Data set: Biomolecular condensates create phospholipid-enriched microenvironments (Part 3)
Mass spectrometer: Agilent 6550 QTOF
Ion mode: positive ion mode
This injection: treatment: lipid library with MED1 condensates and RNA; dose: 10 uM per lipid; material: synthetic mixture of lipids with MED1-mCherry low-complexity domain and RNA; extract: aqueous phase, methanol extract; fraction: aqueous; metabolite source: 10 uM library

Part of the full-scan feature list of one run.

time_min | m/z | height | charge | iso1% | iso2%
18.39 | 243.937 | 3.3e3 | - | - | -
18.39 | 211.132 | 3.1e3 | - | - | -
18.39 | 636.941 | 2.5e3 | - | - | -
18.39 | 373.269 | 2.2e3 | - | - | -
18.39 | 183.970 | 2.1e3 | - | - | -
18.39 | 356.313 | 1.8e3 | - | - | -
18.41 | 277.144 | 2.0e4 | - | - | -
18.41 | 365.094 | 1.4e4 | - | - | -
18.41 | 261.111 | 1.0e4 | - | - | -
18.41 | 263.199 | 5.6e3 | - | - | -
18.41 | 360.322 | 2.4e3 | - | - | -
18.41 | 343.293 | 2.1e3 | - | - | -
18.43 | 316.161 | 2.3e4 | - | - | -
18.43 | 248.134 | 2.2e4 | - | - | -
18.43 | 300.885 | 6.9e3 | - | - | -
18.43 | 341.274 | 5.1e3 | - | - | -
18.43 | 319.186 | 2.6e3 | - | - | -
18.43 | 382.243 | 2.3e3 | - | - | -
18.44 | 289.141 | 1.1e4 | 1 | 21 | -
18.44 | 111.090 | 3.0e3 | - | - | -
18.44 | 266.182 | 2.8e3 | - | - | -
18.44 | 294.952 | 2.3e3 | - | - | -
18.44 | 344.015 | 2.3e3 | - | - | -
18.44 | 106.997 | 2.2e3 | - | - | -
18.46 | 258.949 | 5.9e3 | - | - | -
18.46 | 182.080 | 2.1e3 | - | - | -
18.48 | 297.240 | 1.1e4 | - | - | -
18.48 | 310.236 | 7.3e3 | - | - | -
18.48 | 273.177 | 3.8e3 | - | - | -
18.48 | 361.162 | 3.1e3 | - | - | -
18.48 | 179.143 | 2.4e3 | - | - | -
18.48 | 157.086 | 2.0e3 | - | - | -
18.49 | 233.079 | 8.8e3 | - | - | -
18.49 | 251.162 | 5.9e3 | - | - | -
18.49 | 275.126 | 4.6e3 | - | - | -
18.49 | 323.218 | 4.5e3 | - | - | -
18.49 | 305.208 | 3.7e3 | - | - | -
18.49 | 303.228 | 3.1e3 | - | - | -
18.49 | 129.101 | 3.1e3 | - | - | -
18.49 | 345.238 | 2.6e3 | - | - | -
18.49 | 336.078 | 2.4e3 | - | - | -
18.51 | 296.210 | 4.9e3 | - | - | -
18.51 | 357.308 | 3.0e3 | - | - | -
18.51 | 227.090 | 2.8e3 | - | - | -
18.51 | 301.250 | 2.3e3 | - | - | -
18.53 | 299.222 | 7.5e3 | - | - | -
18.53 | 265.142 | 5.0e3 | - | - | -
18.53 | 271.199 | 3.8e3 | - | - | -
18.53 | 391.210 | 3.7e3 | - | - | -
18.53 | 207.100 | 3.7e3 | - | - | -
18.53 | 385.132 | 3.0e3 | - | - | -
18.53 | 155.107 | 2.4e3 | - | - | -
18.53 | 411.358 | 2.2e3 | - | - | -
18.53 | 252.127 | 2.0e3 | - | - | -
18.54 | 255.157 | 6.1e3 | - | - | -
18.54 | 287.197 | 4.4e3 | - | - | -
18.54 | 292.920 | 3.6e3 | - | - | -
18.54 | 413.336 | 2.7e3 | - | - | -
18.54 | 342.198 | 2.4e3 | - | - | -
18.54 | 275.198 | 2.4e3 | - | - | -
18.54 | 455.312 | 2.3e3 | - | - | -
18.54 | 428.287 | 2.2e3 | - | - | -
18.54 | 636.941 | 2.1e3 | - | - | -
18.56 | 679.418 | 1.3e4 | - | - | -
18.56 | 263.163 | 4.3e3 | - | - | -
18.56 | 259.166 | 3.4e3 | - | - | -
18.56 | 181.085 | 3.3e3 | - | - | -
18.56 | 257.210 | 3.2e3 | - | - | -
18.56 | 239.089 | 3.1e3 | - | - | -
18.56 | 171.102 | 2.4e3 | - | - | -
18.56 | 182.079 | 2.0e3 | - | - | -
18.58 | 291.157 | 2.3e4 | 1 | 23 | -
18.58 | 300.166 | 1.9e4 | - | - | -
18.58 | 264.196 | 4.4e3 | - | - | -
18.58 | 217.105 | 3.8e3 | - | - | -
18.58 | 363.251 | 3.6e3 | - | - | -
18.58 | 226.188 | 3.5e3 | - | - | -
18.58 | 339.038 | 3.4e3 | - | - | -
18.58 | 201.112 | 3.3e3 | - | - | -
18.58 | 195.065 | 3.2e3 | - | - | -
18.58 | 365.261 | 2.9e3 | - | - | -
18.58 | 250.224 | 2.6e3 | - | - | -
18.58 | 241.107 | 1.9e3 | - | - | -
18.59 | 296.213 | 5.2e3 | - | - | -
18.59 | 376.211 | 4.8e3 | - | - | -
18.59 | 278.146 | 4.6e3 | - | - | -
18.59 | 299.256 | 4.0e3 | - | - | -
18.59 | 179.070 | 2.4e3 | - | - | -
18.59 | 268.125 | 2.2e3 | - | - | -
18.61 | 267.158 | 9.5e3 | - | - | -
18.61 | 235.132 | 6.6e3 | - | - | -
18.61 | 359.184 | 5.3e3 | - | - | -
18.61 | 357.128 | 5.3e3 | - | - | -
18.61 | 318.915 | 3.7e3 | - | - | -
18.63 | 106.086 | 3.5e4 | 1 | 7 | -
18.63 | 317.172 | 2.4e4 | - | - | -
18.63 | 313.195 | 6.7e3 | - | - | -
18.63 | 680.422 | 5.9e3 | - | - | -
18.63 | 265.106 | 5.8e3 | - | - | -
18.63 | 305.247 | 5.3e3 | - | - | -
18.63 | 323.256 | 3.4e3 | - | - | -
18.63 | 289.214 | 2.9e3 | - | - | -
18.63 | 331.260 | 2.4e3 | - | - | -
18.63 | 387.252 | 2.0e3 | - | - | -
18.63 | 257.076 | 2.0e3 | - | - | -
18.64 | 213.185 | 7.0e3 | - | - | -
18.64 | 289.106 | 4.2e3 | - | - | -
18.64 | 375.215 | 4.1e3 | - | - | -
18.64 | 341.241 | 3.2e3 | - | - | -
18.64 | 175.111 | 2.7e3 | - | - | -
18.64 | 266.181 | 2.4e3 | - | - | -
18.66 | 419.241 | 7.3e3 | - | - | -
18.66 | 115.039 | 2.6e3 | - | - | -
18.66 | 243.168 | 2.5e3 | - | - | -
18.66 | 210.156 | 2.4e3 | - | - | -
18.66 | 298.208 | 2.4e3 | - | - | -
18.68 | 183.101 | 5.0e3 | - | - | -
18.68 | 372.257 | 4.5e3 | - | - | -
18.68 | 229.143 | 4.1e3 | - | - | -
18.68 | 288.158 | 3.7e3 | - | - | -
18.68 | 253.107 | 3.7e3 | - | - | -
18.68 | 345.201 | 3.2e3 | - | - | -
18.68 | 292.277 | 2.5e3 | - | - | -
18.68 | 197.118 | 2.4e3 | - | - | -
18.69 | 331.188 | 1.5e4 | - | - | -
18.69 | 269.209 | 1.1e4 | - | - | -
18.69 | 280.162 | 6.5e3 | - | - | -
18.69 | 259.202 | 4.7e3 | - | - | -
18.69 | 256.192 | 3.3e3 | - | - | -
18.69 | 264.245 | 3.1e3 | - | - | -
18.69 | 344.224 | 2.7e3 | - | - | -
18.69 | 354.283 | 2.4e3 | - | - | -
18.71 | 121.051 | 9.8e3 | - | - | -
18.71 | 354.240 | 3.9e3 | - | - | -
18.71 | 217.082 | 3.4e3 | - | - | -
18.71 | 332.154 | 2.8e3 | - | - | -
18.71 | 111.090 | 2.7e3 | - | - | -
18.71 | 268.162 | 2.5e3 | - | - | -
18.71 | 199.096 | 2.4e3 | - | - | -
18.71 | 261.184 | 2.4e3 | - | - | -
18.71 | 357.313 | 2.2e3 | - | - | -
18.71 | 317.244 | 2.2e3 | - | - | -
18.73 | 213.112 | 3.8e3 | - | - | -
18.73 | 220.934 | 3.6e3 | - | - | -
18.73 | 385.302 | 3.6e3 | - | - | -
18.73 | 167.106 | 3.3e3 | - | - | -
18.73 | 285.133 | 3.1e3 | - | - | -
18.73 | 748.483 | 2.8e3 | - | - | -
18.73 | 275.198 | 2.6e3 | - | - | -
18.73 | 427.353 | 2.0e3 | - | - | -
18.74 | 363.178 | 1.5e4 | - | - | -
18.74 | 223.095 | 9.7e3 | - | - | -
18.74 | 236.172 | 7.0e3 | - | - | -
18.74 | 322.914 | 7.0e3 | - | - | -
18.74 | 318.176 | 5.4e3 | - | - | -
18.74 | 716.492 | 5.2e3 | - | - | -
18.74 | 271.226 | 4.0e3 | - | - | -
18.74 | 102.055 | 4.0e3 | - | - | -
18.74 | 292.194 | 3.1e3 | - | - | -
18.74 | 65.018 | 2.9e3 | - | - | -
18.74 | 675.466 | 2.7e3 | - | - | -
18.74 | 397.342 | 2.5e3 | - | - | -
18.74 | 304.965 | 2.2e3 | - | - | -
18.74 | 658.962 | 2.1e3 | - | - | -
18.76 | 304.900 | 6.2e3 | - | - | -
18.76 | 687.132 | 6.0e3 | - | - | -
18.76 | 210.193 | 3.2e3 | - | - | -
18.76 | 286.208 | 3.1e3 | - | - | -
18.76 | 487.302 | 3.1e3 | - | - | -
18.76 | 207.174 | 2.8e3 | - | - | -
18.76 | 308.301 | 2.5e3 | - | - | -
18.76 | 1009.170 | 2.3e3 | - | - | -
18.77 | 176.139 | 8.4e3 | - | - | -
18.77 | 195.101 | 6.2e3 | - | - | -
18.77 | 251.126 | 6.1e3 | - | - | -
18.77 | 273.219 | 5.3e3 | - | - | -
18.77 | 95.085 | 4.1e3 | - | - | -
18.77 | 386.259 | 3.7e3 | - | - | -
18.77 | 361.047 | 2.8e3 | - | - | -
18.77 | 179.069 | 2.6e3 | - | - | -
18.79 | 715.489 | 9.3e3 | - | - | -
18.79 | 336.928 | 3.9e3 | - | - | -
18.79 | 235.203 | 3.7e3 | - | - | -
18.79 | 289.175 | 3.6e3 | - | - | -
18.79 | 357.203 | 3.3e3 | - | - | -
18.79 | 270.175 | 2.8e3 | - | - | -
18.79 | 449.338 | 2.7e3 | - | - | -
18.79 | 286.238 | 2.7e3 | - | - | -
18.79 | 250.224 | 2.6e3 | - | - | -
18.79 | 179.143 | 2.6e3 | - | - | -
18.79 | 208.133 | 2.5e3 | - | - | -
18.79 | 253.244 | 2.2e3 | - | - | -
18.81 | 209.079 | 1.3e4 | - | - | -
18.81 | 197.080 | 3.4e3 | - | - | -
18.81 | 123.081 | 3.2e3 | - | - | -
18.81 | 303.268 | 3.1e3 | - | - | -
18.81 | 218.139 | 2.8e3 | - | - | -
18.81 | 280.207 | 2.7e3 | - | - | -
18.81 | 537.023 | 2.6e3 | - | - | -
18.81 | 382.243 | 2.6e3 | - | - | -
18.82 | 335.181 | 1.2e4 | - | - | -
18.82 | 331.151 | 9.0e3 | - | - | -
18.82 | 255.194 | 5.7e3 | - | - | -
18.82 | 357.273 | 3.9e3 | - | - | -
18.82 | 364.182 | 3.5e3 | - | - | -
18.82 | 195.137 | 3.4e3 | - | - | -
18.84 | 205.159 | 5.9e3 | - | - | -
18.84 | 223.129 | 5.4e3 | - | - | -
18.84 | 229.180 | 3.9e3 | - | - | -
18.84 | 267.230 | 3.0e3 | - | - | -
18.84 | 309.279 | 3.0e3 | - | - | -
18.86 | 184.144 | 4.2e3 | - | - | -
18.86 | 299.256 | 4.1e3 | - | - | -
18.86 | 253.178 | 3.8e3 | - | - | -
18.87 | 313.237 | 1.1e4 | - | - | -
18.87 | 213.149 | 5.4e3 | - | - | -
18.87 | 194.118 | 4.7e3 | - | - | -
18.87 | 275.236 | 3.7e3 | - | - | -
18.87 | 129.065 | 3.5e3 | - | - | -
18.89 | 368.096 | 7.0e3 | - | - | -
18.89 | 355.293 | 4.7e3 | - | - | -
18.89 | 643.346 | 4.3e3 | - | - | -
18.89 | 253.216 | 3.2e3 | - | - | -
18.91 | 265.179 | 9.7e3 | - | - | -
18.91 | 281.209 | 4.5e3 | - | - | -
18.91 | 355.224 | 4.1e3 | - | - | -
18.91 | 281.248 | 3.9e3 | - | - | -
18.91 | 349.306 | 3.5e3 | - | - | -
18.92 | 273.179 | 4.4e3 | - | - | -
18.94 | 308.153 | 7.5e3 | - | - | -
18.94 | 239.126 | 7.0e3 | - | - | -
18.94 | 358.223 | 5.1e3 | - | - | -
18.94 | 210.120 | 4.1e3 | - | - | -
18.97 | 291.193 | 8.2e3 | - | - | -
18.97 | 141.091 | 5.1e3 | - | - | -
18.99 | 249.184 | 9.2e3 | - | - | -
18.99 | 317.057 | 7.0e3 | - | - | -
18.99 | 674.463 | 5.7e3 | - | - | -
18.99 | 163.039 | 5.0e3 | - | - | -
19.01 | 303.199 | 7.1e3 | - | - | -
19.01 | 173.090 | 5.7e3 | - | - | -
19.01 | 289.249 | 4.8e3 | - | - | -
19.02 | 143.118 | 6.8e3 | - | - | -
19.02 | 287.233 | 4.8e3 | - | - | -
19.04 | 241.216 | 8.5e3 | - | - | -
19.06 | 163.075 | 5.3e3 | - | - | -
19.07 | 269.174 | 7.5e3 | - | - | -
19.07 | 296.210 | 6.5e3 | - | - | -
19.09 | 285.172 | 7.2e3 | - | - | -
19.12 | 255.232 | 7.3e3 | - | - | -
19.12 | 169.086 | 6.9e3 | - | - | -
19.14 | 205.086 | 9.7e3 | - | - | -
19.16 | 198.159 | 8.7e3 | - | - | -
19.16 | 411.286 | 7.5e3 | - | - | -
19.17 | 407.073 | 9.8e3 | - | - | -
19.17 | 269.247 | 7.2e3 | - | - | -
19.17 | 257.176 | 7.0e3 | - | - | -
19.19 | 202.144 | 1.6e4 | - | - | -
19.19 | 332.954 | 7.7e3 | - | - | -
19.20 | 165.055 | 6.9e3 | - | - | -
19.24 | 412.281 | 1.0e4 | - | - | -
19.24 | 219.174 | 7.1e3 | - | - | -
19.25 | 328.112 | 2.1e4 | - | - | -
19.25 | 342.227 | 7.4e3 | - | - | -
19.25 | 255.232 | 7.1e3 | - | - | -
19.27 | 327.209 | 1.2e4 | - | - | -
19.27 | 215.128 | 9.7e3 | - | - | -
19.27 | 227.201 | 8.1e3 | - | - | -
19.29 | 309.042 | 1.1e4 | - | - | -
19.37 | 309.170 | 8.5e3 | - | - | -
19.42 | 241.216 | 8.0e3 | - | - | -
19.44 | 205.086 | 7.8e3 | - | - | -
19.47 | 177.088 | 8.4e3 | - | - | -
19.49 | 341.198 | 7.2e3 | - | - | -
19.59 | 285.206 | 8.9e3 | - | - | -
19.64 | 121.051 | 7.7e3 | - | - | -
19.67 | 420.332 | 8.6e3 | - | - | -
19.72 | 332.103 | 1.3e4 | - | - | -
19.75 | 121.051 | 7.9e3 | - | - | -
19.77 | 269.174 | 7.8e3 | - | - | -
19.78 | 241.216 | 7.3e3 | - | - | -
19.88 | 171.137 | 7.3e3 | - | - | -
19.88 | 257.176 | 7.1e3 | - | - | -
19.92 | 318.087 | 8.5e3 | - | - | -
19.92 | 227.201 | 7.2e3 | - | - | -
19.93 | 261.109 | 8.0e3 | - | - | -
19.95 | 163.039 | 7.3e3 | - | - | -
20.02 | 255.232 | 6.6e3 | - | - | -
20.08 | 241.216 | 8.0e3 | - | - | -
20.20 | 323.185 | 9.0e3 | - | - | -
20.31 | 169.086 | 9.0e3 | - | - | -
20.33 | 291.266 | 9.1e3 | - | - | -
20.38 | 249.221 | 1.2e4 | - | - | -
20.53 | 291.265 | 9.5e3 | - | - | -
20.58 | 385.091 | 1.2e4 | - | - | -
20.63 | 257.176 | 7.9e3 | - | - | -
20.68 | 420.332 | 8.4e3 | - | - | -
20.74 | 165.054 | 8.5e3 | - | - | -
20.83 | 295.103 | 5.2e4 | - | - | -
20.86 | 291.195 | 9.0e3 | - | - | -
20.93 | 215.128 | 9.6e3 | - | - | -
20.94 | 352.154 | 4.5e4 | - | - | -
21.01 | 267.158 | 9.2e3 | - | - | -
21.16 | 165.054 | 9.7e3 | - | - | -
21.22 | 215.128 | 9.9e3 | - | - | -
21.37 | 328.212 | 1.1e4 | - | - | -
21.39 | 379.182 | 1.7e4 | - | - | -
21.42 | 367.171 | 1.9e4 | - | - | -
21.49 | 327.211 | 1.1e4 | - | - | -
21.50 | 267.158 | 8.8e3 | - | - | -
21.52 | 328.212 | 9.4e3 | - | - | -
21.55 | 461.358 | 1.4e4 | - | - | -
21.57 | 265.252 | 1.1e4 | - | - | -
21.72 | 138.091 | 1.6e4 | - | - | -
21.82 | 249.220 | 1.2e4 | - | - | -
21.82 | 215.127 | 1.1e4 | - | - | -
21.84 | 267.158 | 9.6e3 | - | - | -
21.85 | 249.185 | 1.1e4 | - | - | -
21.97 | 513.945 | 1.1e4 | - | - | -
21.98 | 328.212 | 1.2e4 | - | - | -
22.07 | 265.251 | 1.1e4 | - | - | -
22.07 | 249.184 | 1.0e4 | - | - | -
22.08 | 132.065 | 1.8e4 | - | - | -
22.17 | 249.220 | 1.1e4 | - | - | -
22.27 | 327.205 | 1.1e4 | - | - | -
22.40 | 385.090 | 1.1e4 | - | - | -
22.45 | 160.059 | 5.1e4 | - | - | -
22.55 | 518.900 | 1.1e4 | - | - | -
22.60 | 381.238 | 1.3e4 | - | - | -
22.63 | 215.127 | 1.3e4 | - | - | -
22.63 | 327.213 | 1.2e4 | - | - | -
22.66 | 427.280 | 1.4e4 | - | - | -
22.79 | 367.222 | 2.5e4 | - | - | -
22.81 | 327.205 | 1.3e4 | - | - | -
22.84 | 267.158 | 1.2e4 | - | - | -
22.88 | 314.983 | 1.9e4 | - | - | -
22.91 | 332.953 | 1.4e4 | - | - | -
22.93 | 399.248 | 2.4e4 | - | - | -
22.93 | 518.900 | 1.2e4 | - | - | -
22.96 | 306.129 | 2.6e4 | - | - | -
22.98 | 318.938 | 4.6e4 | - | - | -
23.04 | 312.986 | 2.3e4 | - | - | -
23.09 | 327.998 | 2.8e4 | - | - | -
23.11 | 513.944 | 1.3e4 | - | - | -
23.12 | 371.249 | 3.8e4 | - | - | -
23.19 | 267.123 | 1.7e4 | - | - | -
23.21 | 249.184 | 1.6e4 | - | - | -
23.27 | 327.204 | 1.3e4 | - | - | -
23.29 | 171.134 | 1.4e4 | - | - | -
23.31 | 353.239 | 2.9e4 | - | - | -
23.31 | 236.005 | 1.5e4 | - | - | -
23.32 | 162.099 | 1.4e4 | - | - | -
23.34 | 249.220 | 1.4e4 | - | - | -
23.34 | 138.090 | 1.4e4 | - | - | -
23.46 | 204.111 | 1.5e4 | - | - | -
23.47 | 357.989 | 1.5e4 | - | - | -
23.59 | 171.132 | 1.4e4 | - | - | -
23.61 | 204.111 | 1.4e4 | - | - | -
23.65 | 249.182 | 1.4e4 | - | - | -
23.70 | 155.068 | 1.5e4 | - | - | -
23.85 | 323.134 | 3.2e4 | - | - | -
24.07 | 327.204 | 1.4e4 | - | - | -
24.13 | 249.107 | 3.6e4 | - | - | -
24.32 | 141.089 | 1.3e4 | - | - | -
24.37 | 236.005 | 1.2e4 | - | - | -
24.43 | 222.116 | 5.4e4 | - | - | -
24.43 | 163.036 | 1.3e4 | - | - | -
24.45 | 239.162 | 2.2e4 | - | - | -
24.46 | 253.140 | 3.1e4 | - | - | -
24.46 | 197.149 | 2.2e4 | - | - | -
24.48 | 107.046 | 1.1e4 | - | - | -
24.50 | 295.101 | 2.8e4 | - | - | -
24.51 | 209.113 | 3.7e4 | - | - | -
24.51 | 263.232 | 2.0e4 | - | - | -
24.51 | 265.248 | 1.5e4 | - | - | -
24.51 | 381.236 | 1.1e4 | - | - | -
24.53 | 247.126 | 2.0e4 | - | - | -
24.53 | 138.088 | 1.3e4 | - | - | -
24.56 | 367.171 | 1.0e4 | - | - | -
24.61 | 327.205 | 1.4e4 | - | - | -
24.68 | 209.152 | 1.8e4 | - | - | -
24.75 | 220.139 | 1.0e4 | - | - | -
24.78 | 352.154 | 1.1e4 | - | - | -
24.88 | 327.208 | 1.5e4 | - | - | -
24.89 | 269.244 | 1.2e4 | - | - | -
24.93 | 219.171 | 1.2e4 | - | - | -
24.96 | 236.004 | 7.2e3 | - | - | -
24.99 | 240.960 | 7.9e3 | - | - | -
25.03 | 247.224 | 7.6e3 | - | - | -
25.04 | 193.121 | 7.2e3 | - | - | -
25.06 | 291.227 | 7.5e3 | - | - | -
25.09 | 207.171 | 7.5e3 | - | - | -
25.11 | 267.157 | 1.6e4 | - | - | -
25.13 | 317.082 | 2.0e4 | - | - | -
25.14 | 313.194 | 1.2e4 | - | - | -
25.14 | 339.219 | 5.2e3 | - | - | -
25.14 | 247.164 | 5.2e3 | - | - | -
25.16 | 328.109 | 7.0e3 | - | - | -
25.18 | 267.122 | 1.8e4 | - | - | -
25.18 | 251.128 | 6.1e3 | - | - | -
